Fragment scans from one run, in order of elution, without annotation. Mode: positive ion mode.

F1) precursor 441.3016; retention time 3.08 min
- High [50-100%]: 183.128; 211.126; 229.138
- Mid [15-50%]: 70.030; 86.064; 116.043; 120.053; 136.050; 197.109; 326.196
- Low [0-15%]: 129.076; 169.111; 173.107; 184.133; 185.144; 230.141; 245.170; 342.228

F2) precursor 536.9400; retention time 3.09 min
- High [50-100%]: 263.125
- Mid [15-50%]: 70.030; 129.076; 169.112; 226.138; 264.128; 389.178
- Low [0-15%]: 84.048; 120.053; 136.050; 166.064; 181.077; 197.109; 217.116; 240.119; 245.113; 326.160; 371.167

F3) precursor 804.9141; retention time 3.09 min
- High [50-100%]: 263.125; 804.913
- Mid [15-50%]: 264.128; 389.178
- Low [0-15%]: 129.076; 166.064; 209.073; 226.139; 240.118; 326.161; 371.167; 374.163; 392.174; 588.302; 633.311; 673.846; 674.347; 714.384

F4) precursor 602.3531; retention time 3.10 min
- High [50-100%]: 211.126; 279.121
- Mid [15-50%]: 70.030; 183.129; 280.124; 602.353
- Low [0-15%]: 86.064; 120.053; 136.050; 169.112; 197.109; 212.129; 226.102; 263.125; 324.217; 339.193; 392.210; 489.267

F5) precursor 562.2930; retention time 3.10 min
- High [50-100%]: 263.125
- Mid [15-50%]: 120.053; 206.099; 229.138; 264.128; 536.285
- Low [0-15%]: 70.030; 129.076; 166.064; 169.112; 209.074; 217.116; 226.138; 245.113; 305.174; 326.161; 373.215; 537.286

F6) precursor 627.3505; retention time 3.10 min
- High [50-100%]: 155.058; 183.129; 337.214; 365.209; 484.288; 512.284; 627.350
- Mid [15-50%]: 120.053; 211.126; 217.116; 229.138; 240.154; 245.112; 252.119; 268.152; 302.138; 383.222; 480.278

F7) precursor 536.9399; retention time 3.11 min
- High [50-100%]: 263.125
- Mid [15-50%]: 70.030; 129.076; 169.112; 226.138; 264.128; 389.179
- Low [0-15%]: 84.048; 120.053; 136.050; 166.064; 181.076; 197.109; 217.116; 240.118; 245.113; 326.160; 371.167

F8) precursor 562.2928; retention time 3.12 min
- High [50-100%]: 263.125
- Mid [15-50%]: 120.053; 206.099; 264.128; 536.285
- Low [0-15%]: 70.030; 129.076; 166.064; 169.112; 197.109; 209.074; 217.116; 226.138; 229.138; 245.113; 326.161; 373.216; 537.288

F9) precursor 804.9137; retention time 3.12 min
- High [50-100%]: 263.125; 804.914
- Mid [15-50%]: 264.128; 389.179
- Low [0-15%]: 84.048; 129.076; 166.064; 209.073; 226.138; 240.118; 326.161; 371.166; 392.174; 588.304; 633.311; 673.846; 674.347; 714.386

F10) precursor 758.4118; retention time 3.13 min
- High [50-100%]: 344.172
- Mid [15-50%]: 217.116; 227.086; 345.175; 588.302
- Low [0-15%]: 70.030; 199.088; 229.101; 245.113; 247.114; 263.124; 268.152; 302.159; 326.161; 387.231; 491.246; 589.304; 758.411

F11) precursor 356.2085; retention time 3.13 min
- High [50-100%]: 86.064; 197.109
- Mid [15-50%]: 84.012; 129.039; 132.076
- Low [0-15%]: 69.035; 87.067; 98.065; 120.052; 130.040; 133.079; 169.111; 198.112; 225.106; 245.171; 299.089; 327.089

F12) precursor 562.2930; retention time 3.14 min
- High [50-100%]: 263.125
- Mid [15-50%]: 120.053; 226.138; 264.128
- Low [0-15%]: 70.030; 129.076; 166.064; 169.112; 181.076; 197.109; 209.074; 217.116; 245.113; 326.161; 373.216; 389.211; 536.285; 537.288

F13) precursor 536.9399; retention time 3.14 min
- High [50-100%]: 211.126; 215.121; 229.138; 263.125
- Mid [15-50%]: 70.030; 129.076; 136.050; 169.111; 183.129; 197.109; 226.138; 310.201
- Low [0-15%]: 84.048; 120.053; 217.116; 230.141; 264.128; 389.179

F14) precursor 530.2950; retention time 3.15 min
- High [50-100%]: 229.138
- Mid [15-50%]: 127.060; 155.058
- Low [0-15%]: 70.030; 120.053; 128.063; 156.061; 183.129; 186.103; 217.116; 230.141; 274.142; 284.121; 302.138; 376.214

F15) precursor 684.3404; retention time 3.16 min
- High [50-100%]: 263.125
- Mid [15-50%]: 264.128
- Low [0-15%]: 70.030; 120.053; 155.058; 166.064; 169.111; 181.077; 197.109; 209.074; 226.139; 245.080; 268.151; 326.161; 328.155; 374.159; 392.159; 684.340

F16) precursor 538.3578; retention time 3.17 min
- High [50-100%]: 183.129; 211.126; 215.121; 229.138
- Mid [15-50%]: 70.030; 538.358
- Low [0-15%]: 86.064; 129.076; 169.111; 184.132; 197.109; 212.129; 216.124; 230.141; 263.124; 310.201; 324.218; 328.213

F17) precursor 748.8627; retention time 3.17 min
- High [50-100%]: 263.125
- Mid [15-50%]: 196.041; 264.128; 277.072
- Low [0-15%]: 70.030; 166.064; 167.060; 185.072; 209.073; 213.069; 217.116; 226.138; 245.113; 259.060; 392.174; 633.343; 714.385; 746.447

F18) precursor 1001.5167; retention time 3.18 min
- High [50-100%]: 1001.515
- Mid [15-50%]: 337.213; 365.210; 594.324
- Low [0-15%]: 230.097; 233.112; 261.109; 263.125; 366.214; 528.280; 577.297; 595.326; 741.395; 742.399; 744.411; 772.407; 773.411; 984.488

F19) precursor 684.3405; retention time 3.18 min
- High [50-100%]: 263.125
- Mid [15-50%]: 211.127; 229.138; 264.128; 358.189
- Low [0-15%]: 70.031; 166.064; 169.112; 183.129; 197.109; 226.139; 244.114; 326.198; 360.184; 392.159; 426.172; 681.422; 684.343

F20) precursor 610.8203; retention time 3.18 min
- High [50-100%]: 217.116; 263.125
- Mid [15-50%]: 70.030; 120.053; 129.076; 136.050; 197.109; 226.138; 245.112; 264.128; 326.160
- Low [0-15%]: 166.064; 169.111; 183.129; 211.126; 218.119; 233.112; 261.109

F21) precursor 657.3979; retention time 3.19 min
- High [50-100%]: 360.183
- Mid [15-50%]: 263.125; 361.186
- Low [0-15%]: 70.030; 126.028; 169.112; 171.128; 195.093; 197.109; 199.125; 264.128; 296.184; 298.200; 362.189; 459.256

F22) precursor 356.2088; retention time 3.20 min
- High [50-100%]: 86.064; 197.109
- Mid [15-50%]: 84.012; 132.076
- Low [0-15%]: 87.068; 113.043; 120.052; 129.040; 130.040; 133.078; 141.042; 152.084; 154.136; 155.058; 169.145; 198.112; 225.105; 245.170

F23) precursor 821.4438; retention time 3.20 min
- High [50-100%]: 169.112; 215.121; 409.201; 437.197
- Mid [15-50%]: 70.030; 155.058; 197.109; 263.125; 272.147; 338.125; 351.194; 360.183; 379.190; 385.237; 438.201; 550.285; 581.364; 607.307

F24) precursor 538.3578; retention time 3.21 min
- High [50-100%]: 183.129; 197.109; 211.126; 215.121; 310.201
- Mid [15-50%]: 70.030; 86.064; 120.053; 129.076; 136.050; 169.111; 217.117; 229.138; 263.125; 441.302
- Low [0-15%]: 226.138; 231.154; 409.274

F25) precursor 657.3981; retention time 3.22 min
- High [50-100%]: 263.125; 360.183
- Mid [15-50%]: 361.186
- Low [0-15%]: 70.030; 126.028; 169.112; 171.127; 195.093; 197.109; 199.125; 264.128; 296.184; 298.200; 362.189; 459.255

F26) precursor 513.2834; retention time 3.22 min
- High [50-100%]: 245.098
- Mid [15-50%]: 171.127; 342.172; 455.260
- Low [0-15%]: 70.030; 120.053; 195.094; 199.125; 209.074; 217.116; 227.086; 246.102; 343.174; 358.204; 427.264; 456.264; 472.287; 486.267

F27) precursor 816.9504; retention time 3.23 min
- High [50-100%]: 351.194; 379.190; 478.263; 816.950
- Mid [15-50%]: 266.100; 352.198; 450.266
- Low [0-15%]: 175.097; 183.128; 229.138; 244.112; 263.124; 326.196; 360.183; 380.192; 479.265; 530.338; 591.349

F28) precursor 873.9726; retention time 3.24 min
- High [50-100%]: 263.125; 351.194; 379.189; 873.973
- Mid [15-50%]: 229.138; 244.113; 266.100; 341.172; 360.185; 450.267; 478.262; 870.462; 871.449; 872.454
- Low [0-15%]: 120.053; 226.101; 352.199; 479.265

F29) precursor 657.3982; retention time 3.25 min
- High [50-100%]: 360.183
- Mid [15-50%]: 263.125; 361.186
- Low [0-15%]: 70.030; 126.028; 169.111; 171.128; 195.093; 197.109; 199.125; 264.128; 296.185; 362.188; 459.255

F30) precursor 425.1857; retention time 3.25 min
- High [50-100%]: 232.117; 250.129
- Mid [15-50%]: 149.036; 159.021; 176.048; 215.089; 233.103
- Low [0-15%]: 133.039; 175.018; 177.033; 190.066; 216.093; 251.132; 274.057; 390.147; 407.174; 408.160; 425.186

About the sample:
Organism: Staphylococcus sp.
Mass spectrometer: impact HD
Sample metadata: material: culture extract of skin isolate; medium: TSB; setting: human skin isolate; extract: SPE HLB, 100% MeOH elution
Study: Human Skin Microbiome Isolates
Accession: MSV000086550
